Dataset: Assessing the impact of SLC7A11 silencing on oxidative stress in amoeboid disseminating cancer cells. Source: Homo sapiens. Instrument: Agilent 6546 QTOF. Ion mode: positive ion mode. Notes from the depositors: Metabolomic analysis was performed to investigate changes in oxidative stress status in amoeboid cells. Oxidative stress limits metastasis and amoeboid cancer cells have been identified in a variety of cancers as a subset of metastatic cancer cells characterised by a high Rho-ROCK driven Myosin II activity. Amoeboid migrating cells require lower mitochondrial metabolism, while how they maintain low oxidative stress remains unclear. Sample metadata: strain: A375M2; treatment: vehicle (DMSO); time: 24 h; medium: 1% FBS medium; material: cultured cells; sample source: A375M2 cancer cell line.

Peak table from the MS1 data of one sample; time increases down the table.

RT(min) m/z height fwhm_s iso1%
7.23 656.964 1.1e4 10 -
7.23 527.163 8.9e3 12 -
7.23 285.037 8.7e3 19 -
7.23 741.072 8.2e3 9 -
7.23 483.137 7.0e3 8 -
7.23 401.006 6.1e3 11 -
7.23 465.032 6.0e3 12 -
7.23 917.035 5.5e3 9 -
7.23 423.133 5.1e3 9 -
7.23 725.112 5.1e3 10 57
7.23 283.064 4.8e3 10 -
7.24 326.130 3.1e4 8 -
7.24 220.934 2.7e4 31 -
7.24 439.111 2.1e4 8 17
7.24 159.064 9.2e3 11 -
7.24 370.126 9.2e3 6 -
7.24 771.268 7.7e3 8 -
7.24 529.183 5.2e3 12 -
7.26 453.279 5.8e3 6 -
7.26 799.261 5.7e3 10 -
7.26 329.199 5.6e3 13 -
7.28 305.132 1.5e4 13 22
7.28 338.094 1.5e4 5 -
7.28 511.132 8.8e3 11 -
7.28 396.895 8.8e3 40 -
7.28 753.098 7.2e3 13 -
7.28 263.081 6.2e3 17 -
7.28 146.080 5.7e3 14 -
7.28 769.068 5.6e3 13 -
7.28 561.174 5.6e3 10 -
7.29 277.138 2.7e4 6 -
7.29 555.158 2.0e4 13 32
7.29 153.101 2.0e4 18 -
7.29 731.120 1.6e4 11 33
7.29 493.031 1.3e4 8 -
7.29 539.183 7.5e3 8 47
7.29 174.075 6.9e3 8 -
7.29 259.127 6.8e3 20 -
7.29 551.164 6.8e3 9 -
7.29 727.125 6.0e3 6 -
7.29 138.053 5.6e3 17 -
7.29 249.144 5.4e3 7 -
7.29 197.089 5.2e3 13 -
7.29 185.045 4.8e3 15 -
7.31 142.085 2.7e4 15 -
7.31 485.355 2.0e4 8 37
7.31 759.115 1.8e4 6 28
7.31 182.044 1.5e4 10 -
7.31 567.179 1.4e4 6 37
7.31 231.133 1.2e4 7 -
7.31 455.026 1.1e4 16 -
7.31 781.095 9.8e3 7 35
7.31 108.043 9.1e3 18 -
7.31 262.163 8.4e3 12 -
7.31 101.070 8.3e3 31 -
7.31 190.070 6.1e3 11 -
7.31 354.125 5.7e3 6 -
7.33 273.142 2.3e4 8 18
7.33 213.086 1.9e4 6 -
7.33 281.072 1.7e4 6 -
7.33 186.075 1.5e4 8 -
7.33 374.913 1.2e4 22 -
7.33 535.196 1.0e4 8 -
7.33 296.103 6.8e3 7 -
7.33 454.238 6.4e3 5 -
7.33 569.137 5.4e3 5 -
7.33 557.177 5.3e3 14 -
7.34 153.065 1.7e4 21 -
7.34 122.059 6.7e3 17 -
7.34 168.064 6.1e3 15 -
7.36 200.120 9.8e3 6 -
7.36 125.070 8.5e3 17 -
7.36 183.101 5.5e3 9 -
7.36 507.203 5.2e3 7 -
7.38 410.274 6.9e3 8 -
7.38 182.108 6.7e3 16 -
7.38 247.115 6.2e3 4 -
7.38 454.179 5.5e3 6 -
7.38 672.934 5.2e3 5 -
7.39 165.030 2.5e4 6 -
7.39 217.117 1.6e4 19 18
7.39 214.926 1.1e4 14 -
7.39 196.916 6.0e3 9 -
7.41 109.004 1.6e4 6 -
7.41 374.902 8.8e3 18 -
7.41 194.102 5.4e3 9 -
7.43 269.056 2.5e4 18 -
7.43 182.056 9.7e3 7 -
7.43 291.099 9.4e3 12 -
7.43 442.238 7.6e3 11 -
7.43 385.216 6.2e3 18 -
7.43 285.020 6.1e3 9 -
7.43 291.037 5.3e3 6 -
7.43 284.122 5.0e3 11 -
7.44 243.132 1.8e4 13 15
7.44 504.211 1.7e4 15 -
7.44 256.111 8.4e3 10 -
7.44 684.958 7.7e3 26 -
7.44 460.982 6.6e3 8 -
7.44 115.086 5.8e3 19 -
7.44 515.012 5.1e3 26 -
7.44 706.939 4.8e3 27 -
7.46 352.109 2.7e4 7 14
7.46 126.061 2.7e4 25 -
7.46 662.978 2.3e4 8 19
7.46 471.039 1.9e4 7 31
7.46 376.145 1.5e4 10 28
7.46 567.176 1.4e4 6 -
7.46 249.053 1.2e4 7 -
7.46 781.093 1.2e4 7 27
7.46 296.121 1.0e4 8 -
7.46 589.167 9.7e3 6 -
7.46 797.062 9.1e3 7 -
7.46 957.053 6.4e3 10 -
7.46 401.200 6.3e3 14 -
7.46 1069.160 6.1e3 5 -
7.46 973.023 5.8e3 7 -
7.46 202.016 5.7e3 6 -
7.46 765.125 5.0e3 6 -
7.46 787.112 4.9e3 7 -
7.48 313.081 2.7e4 10 16
7.48 759.115 2.5e4 6 30
7.48 148.059 1.0e4 11 -
7.48 136.038 9.8e3 7 -
7.48 700.925 8.9e3 24 -
7.48 300.154 8.9e3 6 -
7.48 143.089 7.4e3 8 -
7.48 605.131 7.2e3 7 -
7.48 354.163 6.7e3 9 -
7.48 121.990 5.9e3 16 -
7.48 232.080 5.3e3 8 -
7.48 621.098 5.1e3 7 -
7.49 508.996 1.8e4 26 -
7.49 524.963 1.7e4 15 15
7.49 529.152 1.7e4 5 23
7.49 473.029 8.8e3 8 -
7.49 219.006 5.4e3 9 -
7.49 116.070 5.0e3 14 -
7.49 803.076 4.8e3 8 -
7.51 545.118 7.8e3 11 -
7.53 199.142 1.1e4 7 -
7.53 721.081 7.4e3 11 -
7.53 259.072 5.2e3 7 -
7.54 169.132 2.1e4 21 15
7.54 153.994 1.1e4 17 -
7.54 126.090 9.9e3 4 -
7.54 198.140 7.3e3 8 -
7.54 172.005 7.1e3 17 -
7.54 339.051 5.8e3 26 -
7.54 218.909 5.3e3 45 -
7.54 347.165 4.9e3 5 -
7.56 218.046 2.2e4 7 -
7.56 122.096 1.7e4 7 -
7.56 418.240 1.2e4 6 30
7.56 160.074 1.2e4 5 -
7.56 196.915 8.9e3 8 -
7.56 339.201 8.4e3 8 -
7.56 137.985 6.9e3 8 -
7.56 429.241 5.2e3 7 -
7.58 216.194 8.7e3 11 -
7.58 624.945 8.6e3 17 -
7.59 247.083 1.0e4 6 -
7.59 136.061 5.2e3 10 -
7.61 198.072 2.2e4 5 -
7.61 286.174 2.1e4 9 21
7.61 190.025 1.2e4 18 -
7.61 255.130 8.5e3 7 -
7.61 265.048 7.4e3 17 -
7.61 225.121 6.8e3 16 -
7.61 530.978 6.7e3 17 -
7.61 402.147 6.7e3 8 -
7.61 192.011 6.5e3 17 -
7.61 333.035 6.2e3 17 -
7.61 328.098 6.0e3 14 -
7.61 269.147 6.0e3 9 -
7.61 210.104 6.0e3 8 -
7.61 154.085 5.9e3 8 -
7.61 127.071 5.4e3 29 -
7.63 293.042 1.0e4 40 22
7.63 168.064 6.8e3 6 -
7.63 122.080 5.6e3 12 -
7.63 247.127 5.0e3 4 -
7.63 178.083 4.8e3 7 -
7.64 270.179 7.7e3 5 -
7.64 346.122 4.8e3 11 -
7.66 252.169 9.7e3 8 -
7.68 428.284 1.9e4 18 27
7.68 180.929 1.3e4 45 -
7.68 117.930 9.6e3 23 -
7.68 266.184 9.1e3 6 -
7.68 374.903 7.8e3 24 -
7.68 495.326 6.7e3 5 -
7.68 258.880 5.4e3 34 -
7.69 292.161 6.0e3 8 -
7.69 430.240 5.9e3 6 -
7.69 450.808 5.9e3 32 -
7.69 102.942 5.3e3 29 -
7.71 236.898 3.2e4 35 -
7.71 218.054 1.1e4 5 -
7.71 470.964 8.6e3 8 -
7.71 102.090 8.1e3 16 -
7.71 136.930 7.7e3 28 -
7.73 448.982 2.3e4 17 13
7.73 319.025 2.0e4 9 -
7.73 521.332 7.3e3 10 37
7.73 303.047 6.4e3 17 -
7.73 433.006 5.6e3 8 -
7.73 662.892 5.2e3 15 -
7.74 198.072 2.3e4 8 15
7.74 428.826 1.9e4 37 -
7.74 497.164 1.1e4 5 -
7.74 345.236 7.6e3 14 -
7.74 265.146 7.2e3 8 -
7.74 118.927 6.5e3 24 -
7.76 418.240 3.0e4 9 24
7.76 116.940 2.3e4 36 -
7.76 153.101 8.1e3 14 -
7.76 210.122 5.8e3 8 -
7.76 214.126 5.3e3 11 -
7.78 279.064 9.1e3 13 -
7.78 252.863 6.7e3 34 -
7.78 224.885 6.2e3 6 -
7.78 302.890 5.9e3 39 -
7.78 252.132 5.8e3 9 -
7.78 118.946 5.7e3 16 -
7.79 298.868 1.3e4 34 -
7.79 271.211 1.2e4 11 23
7.79 109.942 1.1e4 20 -
7.79 239.965 8.9e3 28 -
7.79 282.891 6.3e3 22 -
7.79 456.824 5.8e3 26 -
7.79 498.989 5.8e3 13 -
7.79 309.091 5.5e3 11 -
7.79 652.966 4.9e3 12 -
7.79 410.816 4.8e3 34 -
7.79 236.909 4.8e3 38 -
7.81 102.925 2.6e4 35 -
7.81 214.926 1.5e4 17 -
7.81 218.888 8.5e3 29 -
7.81 469.005 6.0e3 48 -
7.83 174.877 4.8e3 33 -
7.84 242.915 1.1e4 24 -
7.84 186.075 1.1e4 9 -
7.84 266.111 8.0e3 11 -
7.84 299.059 6.5e3 25 -
7.84 492.973 6.2e3 14 -
7.86 142.085 3.3e4 12 -
7.86 455.026 2.7e4 11 15
7.86 167.080 2.0e4 14 -
7.86 169.132 2.0e4 12 -
7.86 204.032 1.7e4 8 17
7.86 503.207 1.1e4 6 22
7.86 369.110 8.8e3 9 -
7.86 364.017 8.4e3 9 26
7.86 374.914 8.1e3 21 -
7.86 519.172 7.0e3 4 -
7.86 630.988 7.0e3 11 -
7.86 234.059 6.9e3 11 -
7.86 279.072 6.5e3 10 -
7.86 117.056 5.9e3 12 -
7.86 439.048 5.4e3 11 34
7.86 423.957 5.4e3 10 -
7.86 148.075 5.4e3 10 -
7.88 121.064 3.3e4 10 -
7.88 149.059 2.8e4 12 12
7.88 188.067 1.6e4 8 -
7.88 210.048 1.6e4 12 -
7.88 401.976 1.5e4 11 18
7.88 477.006 1.1e4 13 -
7.88 487.143 9.5e3 9 -
7.88 336.151 9.2e3 9 -
7.88 444.141 8.9e3 5 -
7.88 126.935 8.7e3 27 -
7.88 417.942 7.7e3 10 -
7.88 165.030 7.0e3 10 -
7.88 101.038 6.5e3 11 -
7.88 176.091 5.6e3 6 -
7.88 668.934 5.4e3 11 -
7.89 131.056 6.8e3 12 -
7.91 465.161 3.1e4 9 18
7.91 112.111 2.1e4 6 -
7.91 289.685 1.4e4 6 48
7.91 254.196 1.4e4 10 -
7.91 200.090 1.4e4 10 -
7.91 434.842 9.9e3 26 -
7.91 449.221 7.9e3 8 30
7.91 321.226 5.6e3 5 -
7.91 471.203 4.9e3 7 -
7.93 600.344 8.5e3 7 33
7.93 610.388 6.3e3 10 -
7.93 277.089 5.1e3 15 -
7.94 245.184 6.1e3 5 -
7.94 261.089 6.0e3 11 -
7.94 453.279 5.9e3 8 -
7.94 262.114 5.8e3 7 -
7.94 521.304 5.4e3 5 -
7.96 121.090 3.1e4 13 -
7.96 104.063 9.3e3 6 -
7.96 104.049 7.1e3 10 -
7.98 456.007 3.1e4 8 14
7.98 441.329 2.7e4 7 31
7.98 124.075 2.4e4 10 -
7.98 471.973 1.7e4 9 18
7.98 423.141 1.6e4 5 -
7.98 653.135 1.4e4 8 27
7.98 242.083 1.4e4 10 -
7.98 609.989 1.4e4 9 -
7.98 418.049 1.2e4 9 -
7.98 631.968 1.1e4 8 23
7.98 440.038 1.1e4 4 -
7.98 499.154 9.6e3 7 -
7.98 116.033 8.0e3 9 -
7.98 647.935 7.7e3 8 -
7.98 160.096 7.4e3 10 -
7.98 691.081 7.3e3 6 -
7.98 653.950 7.1e3 8 -
7.98 418.062 6.9e3 7 -
7.98 462.024 6.8e3 8 -
7.98 505.170 6.5e3 7 -
7.98 675.932 5.7e3 7 -
7.98 407.163 5.7e3 4 -
7.98 445.122 5.5e3 4 -
7.98 326.050 5.5e3 8 -
7.99 128.001 2.5e4 8 -
7.99 440.041 1.1e4 7 -
7.99 675.114 9.0e3 7 -
7.99 150.021 8.8e3 8 -
7.99 477.989 8.2e3 8 -
7.99 200.058 6.9e3 8 -
7.99 137.985 6.7e3 8 -
7.99 867.043 6.1e3 7 -
7.99 410.273 5.7e3 8 -
8.01 100.075 1.2e4 10 -
8.01 174.148 1.1e4 8 -
8.01 256.152 8.6e3 7 -
8.01 529.381 6.6e3 15 -
8.01 368.202 6.0e3 6 -
8.01 512.151 5.8e3 8 -
8.01 420.037 5.2e3 9 -
8.03 129.138 1.7e4 5 -
8.03 328.268 1.7e4 6 -
8.03 360.138 9.2e3 8 -
8.03 357.974 6.8e3 11 -
8.03 341.910 6.4e3 8 -
8.03 246.132 5.4e3 7 -
8.03 231.082 5.1e3 11 -
8.04 768.532 1.9e4 5 48
8.04 353.216 1.1e4 5 -
8.04 465.125 8.6e3 11 -
8.04 182.104 7.1e3 5 -
8.04 495.325 5.7e3 6 -
8.06 211.142 3.1e4 5 -
8.06 477.099 2.0e4 5 -
8.06 224.088 1.4e4 10 -
8.06 669.026 1.2e4 5 -
8.06 653.060 1.2e4 4 -
8.06 385.242 6.4e3 6 -
8.06 153.051 5.5e3 9 -
8.08 690.192 2.8e4 4 -
8.08 276.130 1.1e4 5 -
8.08 213.534 1.1e4 11 -
8.08 320.120 1.1e4 10 -
8.08 823.009 9.8e3 4 -
8.08 632.074 6.2e3 11 -
8.08 844.984 5.9e3 7 -
8.08 521.331 5.9e3 6 -
8.08 1102.152 5.2e3 8 -
8.09 510.174 5.8e3 6 -
8.09 254.148 5.7e3 5 -
8.09 1341.351 5.1e3 16 -
8.09 496.187 4.8e3 10 -
8.11 331.112 1.5e4 16 -
8.11 1475.355 7.4e3 15 -
8.11 1321.361 6.2e3 8 -
8.11 1386.875 5.7e3 13 -
8.11 1100.299 5.5e3 14 87
8.11 1316.364 5.5e3 15 -
8.11 1533.427 5.3e3 13 -
8.11 1188.771 4.8e3 8 -
8.13 1041.226 3.2e4 17 -
8.13 127.062 2.9e4 15 -
8.13 1319.368 1.5e4 16 -
8.13 302.205 8.3e3 9 -
8.13 126.061 7.3e3 19 -
8.13 209.127 6.9e3 12 -
8.13 129.995 6.9e3 15 -
8.13 295.072 6.8e3 13 -
8.13 1300.390 6.8e3 6 -
8.13 1309.383 5.9e3 15 55
8.13 434.091 5.6e3 5 -
8.13 433.667 5.5e3 15 -
8.13 1065.185 5.0e3 11 -
8.14 102.091 2.1e4 9 -
8.14 199.070 1.5e4 16 -
8.14 277.116 1.1e4 11 -
8.14 437.161 6.6e3 8 -
8.14 1514.981 6.0e3 7 -
8.14 202.015 5.6e3 12 -
8.16 252.169 2.4e4 5 -
8.16 360.199 1.6e4 6 -
